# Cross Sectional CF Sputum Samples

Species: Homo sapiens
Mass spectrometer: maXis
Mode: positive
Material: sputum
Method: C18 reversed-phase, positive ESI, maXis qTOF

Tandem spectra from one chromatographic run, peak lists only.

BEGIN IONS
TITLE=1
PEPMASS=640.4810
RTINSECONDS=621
212.118 100
213.119 17
215.101 15
165.119 14
189.130 14
315.283 14
120.998 14
327.348 13
331.943 13
259.127 12
129.091 11
327.248 10
471.397 10
164.915 10
297.244 10
222.893 10
291.154 10
378.810 10
422.263 10
493.346 10
561.416 10
255.231 10
426.362 10
70.049 9
211.909 9
318.149 9
131.072 9
224.124 9
END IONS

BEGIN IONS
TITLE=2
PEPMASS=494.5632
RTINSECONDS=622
494.564 100
270.313 9
203.075 7
271.328 5
99.123 5
383.179 5
271.164 5
492.275 5
85.104 5
221.211 5
309.102 5
352.397 4
242.283 4
311.149 4
133.062 4
126.970 4
253.038 4
344.187 4
448.083 4
379.189 4
433.376 4
297.223 4
327.114 4
435.361 4
223.877 4
254.282 4
140.115 3
158.962 3
END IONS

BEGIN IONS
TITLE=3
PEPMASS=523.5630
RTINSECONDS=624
270.280 100
283.262 77
474.068 76
88.075 75
184.890 75
521.564 74
89.054 64
366.017 64
385.924 61
521.621 61
203.104 56
177.071 55
165.048 51
171.140 50
467.529 49
381.336 48
512.774 48
216.927 45
286.078 45
321.206 45
146.091 44
284.283 44
295.198 43
463.356 43
476.248 41
478.528 41
78.899 40
507.574 39
END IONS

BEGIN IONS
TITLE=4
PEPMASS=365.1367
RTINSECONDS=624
363.075 100
322.208 90
347.163 78
119.082 77
264.136 71
321.160 69
306.963 58
348.201 58
158.963 55
175.019 53
237.113 53
206.878 44
242.126 44
318.139 35
335.218 33
264.224 29
END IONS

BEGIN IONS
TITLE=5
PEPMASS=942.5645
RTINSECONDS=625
884.604 100
885.605 84
942.567 39
887.633 17
86.094 14
884.501 13
674.998 13
219.176 11
558.909 11
626.506 11
372.047 10
261.166 9
456.896 9
940.674 9
209.016 8
523.393 8
810.591 8
825.796 8
389.906 8
520.514 8
885.353 8
884.815 8
886.610 8
888.636 8
291.131 7
886.885 7
392.209 7
777.853 7
END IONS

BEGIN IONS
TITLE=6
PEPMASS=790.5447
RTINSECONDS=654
184.073 100
722.555 44
788.617 24
723.554 21
124.999 17
287.942 9
722.444 9
720.153 9
226.949 8
340.292 8
358.971 8
86.098 8
135.008 8
508.831 8
339.286 8
724.551 8
541.375 7
148.022 7
218.920 7
538.931 7
707.825 7
787.596 7
230.989 7
525.366 7
721.285 7
363.247 7
400.812 7
728.972 7
END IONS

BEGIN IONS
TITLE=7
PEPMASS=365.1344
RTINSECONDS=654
203.036 100
258.159 89
283.148 86
161.015 81
255.127 80
209.089 72
264.147 70
158.963 69
306.129 66
363.194 66
281.155 61
321.186 58
365.133 53
90.982 50
268.296 42
END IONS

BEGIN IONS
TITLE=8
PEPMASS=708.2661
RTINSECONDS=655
667.237 100
669.233 52
668.248 33
670.227 22
278.188 18
686.249 16
333.068 13
216.926 13
685.246 12
651.209 12
653.190 10
667.345 10
663.467 9
687.255 9
206.896 9
278.221 9
571.500 9
176.067 8
327.030 8
233.131 8
318.055 8
611.178 8
505.321 8
639.220 8
208.890 7
233.023 7
370.868 7
412.837 7
END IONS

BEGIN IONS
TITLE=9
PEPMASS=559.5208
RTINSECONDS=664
559.514 100
267.238 16
216.924 16
226.949 15
242.944 15
158.966 14
379.191 14
184.888 13
356.853 13
318.988 13
256.821 13
261.106 13
124.086 13
263.085 12
333.148 11
105.067 11
290.894 11
218.917 11
147.008 11
231.950 10
206.892 10
276.032 10
503.103 10
557.685 10
166.181 9
80.945 9
359.216 9
503.401 9
END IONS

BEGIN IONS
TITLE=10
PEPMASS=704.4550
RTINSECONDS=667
704.456 100
667.233 65
184.071 28
264.268 18
551.339 16
120.094 15
119.088 15
387.257 15
117.092 15
184.882 15
675.654 14
167.089 14
356.856 13
454.846 13
134.094 13
355.075 13
185.090 13
348.947 13
430.712 12
548.398 12
563.538 12
572.883 12
683.563 12
355.978 12
511.015 12
189.021 11
190.901 11
216.921 11
END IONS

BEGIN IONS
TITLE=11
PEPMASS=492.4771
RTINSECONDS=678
184.889 100
236.232 98
89.026 52
242.275 50
282.276 50
226.216 47
490.844 45
233.020 44
140.069 44
492.480 43
213.092 41
175.027 40
195.967 40
301.814 40
362.187 40
270.318 40
322.237 40
437.884 40
90.980 39
240.271 39
151.007 37
162.053 37
222.959 37
186.901 37
237.242 37
230.982 36
439.283 35
228.917 34
END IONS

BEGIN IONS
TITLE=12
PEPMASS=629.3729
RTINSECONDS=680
629.375 100
190.021 25
507.414 18
226.954 17
298.012 16
175.101 14
95.087 13
133.090 13
220.963 13
265.185 13
422.146 12
147.010 12
176.062 12
497.269 12
375.915 12
496.268 12
173.018 11
553.332 11
158.967 11
227.197 11
557.511 11
144.001 11
233.014 11
336.830 11
456.027 11
475.820 11
205.924 10
626.553 10
END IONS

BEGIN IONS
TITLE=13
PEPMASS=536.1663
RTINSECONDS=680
299.061 100
262.255 84
415.036 68
167.054 40
280.269 35
300.063 32
149.044 27
281.052 24
239.094 23
518.491 20
223.067 18
282.286 17
162.053 16
359.027 16
344.978 16
503.113 16
216.923 14
301.058 13
533.468 13
281.295 12
147.065 11
226.955 10
158.961 10
505.112 10
417.031 10
167.077 10
134.022 9
198.896 9
END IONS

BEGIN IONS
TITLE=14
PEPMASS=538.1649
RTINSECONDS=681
299.062 100
262.252 47
536.576 42
167.056 21
282.278 17
344.979 16
149.045 14
300.058 14
263.256 12
250.252 11
168.054 10
415.038 10
302.062 10
301.059 10
361.031 10
280.264 9
360.026 9
359.026 9
281.051 8
239.094 8
284.304 8
216.920 7
264.263 7
281.291 7
283.284 7
223.064 6
347.968 6
326.969 6
END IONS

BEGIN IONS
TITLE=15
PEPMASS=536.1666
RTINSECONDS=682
262.252 100
299.064 42
280.264 19
167.055 18
300.062 18
518.500 14
263.254 14
281.050 14
416.034 13
149.042 11
488.480 10
418.036 10
297.086 9
415.038 9
281.267 9
344.978 9
503.112 9
250.248 9
216.924 8
281.299 8
520.493 8
299.312 8
254.823 7
519.496 7
262.132 6
264.268 6
168.045 6
345.963 6
END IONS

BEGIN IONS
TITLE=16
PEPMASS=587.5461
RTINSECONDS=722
587.546 100
206.893 8
247.131 8
167.069 8
277.085 8
158.975 8
56.917 8
226.951 7
423.948 7
124.088 7
285.181 7
355.014 7
216.915 7
271.099 7
480.360 7
470.400 6
164.996 6
181.079 6
218.912 6
427.302 6
140.897 6
224.982 6
566.524 6
203.829 6
239.977 6
347.203 6
210.055 6
378.810 6
END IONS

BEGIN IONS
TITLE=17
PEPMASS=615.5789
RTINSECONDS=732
615.579 100
218.920 18
216.922 17
311.319 14
176.065 13
299.308 12
80.948 12
604.561 11
133.099 11
165.125 11
299.122 10
164.918 10
229.020 10
253.947 10
119.995 10
429.118 10
233.023 9
133.083 9
282.292 9
288.016 9
221.135 9
196.133 9
285.135 9
352.886 9
355.064 9
221.043 8
540.408 8
226.949 8
END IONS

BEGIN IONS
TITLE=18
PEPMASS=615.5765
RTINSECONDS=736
615.576 100
357.070 55
167.054 41
301.057 34
239.088 30
287.010 29
344.981 27
226.951 24
216.920 21
208.890 19
264.858 19
89.058 19
555.474 19
492.047 18
242.937 18
124.081 17
132.987 17
232.092 17
346.981 17
136.086 16
239.119 16
355.065 16
392.883 16
210.188 16
158.960 15
231.097 15
356.076 15
359.064 15
END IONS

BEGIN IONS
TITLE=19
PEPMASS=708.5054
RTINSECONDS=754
551.325 100
607.385 74
639.490 49
663.451 43
495.263 38
664.449 32
608.390 26
640.497 23
496.270 20
552.333 18
708.515 14
665.463 13
460.868 13
439.265 12
400.846 11
496.319 11
254.044 11
317.359 11
551.379 11
90.974 11
119.088 11
561.420 11
327.043 10
441.212 10
314.870 10
190.014 10
609.399 10
147.012 9
END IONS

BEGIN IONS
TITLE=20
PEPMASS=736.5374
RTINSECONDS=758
184.073 100
208.207 21
226.947 21
663.466 17
567.401 16
441.230 16
551.499 16
322.880 15
241.208 14
551.336 14
607.404 14
371.151 13
230.952 12
345.853 12
336.881 12
495.272 12
560.487 12
86.096 12
310.880 12
552.522 12
298.971 12
399.936 12
666.535 12
268.966 11
529.277 11
96.923 11
158.960 11
190.020 11
END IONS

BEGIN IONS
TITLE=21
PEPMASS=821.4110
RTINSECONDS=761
685.437 100
686.437 65
162.106 20
687.445 19
156.114 18
159.092 16
157.176 15
229.146 14
124.086 12
228.914 12
200.945 11
342.862 11
154.092 11
161.099 11
435.230 10
417.246 10
479.020 10
594.611 10
155.129 10
158.129 10
703.438 10
344.963 9
156.141 9
164.121 9
692.266 9
166.098 9
758.510 9
158.960 8
END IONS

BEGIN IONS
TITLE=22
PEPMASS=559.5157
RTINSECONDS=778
559.515 100
216.919 25
226.950 22
158.963 19
197.014 18
149.020 18
176.064 18
244.930 16
173.010 15
220.969 15
377.002 15
190.018 14
195.977 14
163.097 14
264.033 14
162.996 13
104.005 13
213.001 13
503.182 13
90.978 12
120.008 12
265.243 11
295.889 11
367.185 11
218.924 11
353.148 11
240.875 11
208.890 10
END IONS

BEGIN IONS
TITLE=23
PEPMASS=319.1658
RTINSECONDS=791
319.165 100
237.113 26
238.113 23
212.106 22
278.141 21
213.112 15
261.120 14
214.118 13
121.075 11
176.078 10
191.129 9
238.155 9
287.146 9
208.098 8
93.070 8
289.150 8
236.097 8
164.076 8
201.128 7
208.124 7
184.888 7
223.096 7
110.057 7
264.965 7
147.068 7
252.132 7
303.143 7
107.058 6
END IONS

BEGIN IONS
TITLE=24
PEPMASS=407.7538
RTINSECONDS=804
355.189 100
335.159 51
405.165 48
268.112 42
274.018 38
363.261 36
339.216 35
93.071 35
181.026 34
347.126 34
125.005 33
163.033 33
257.041 33
291.728 33
324.811 33
349.143 33
237.137 32
326.792 32
229.007 32
159.013 31
251.104 31
280.797 31
308.100 31
330.916 31
357.235 31
371.230 31
369.215 30
241.081 30
END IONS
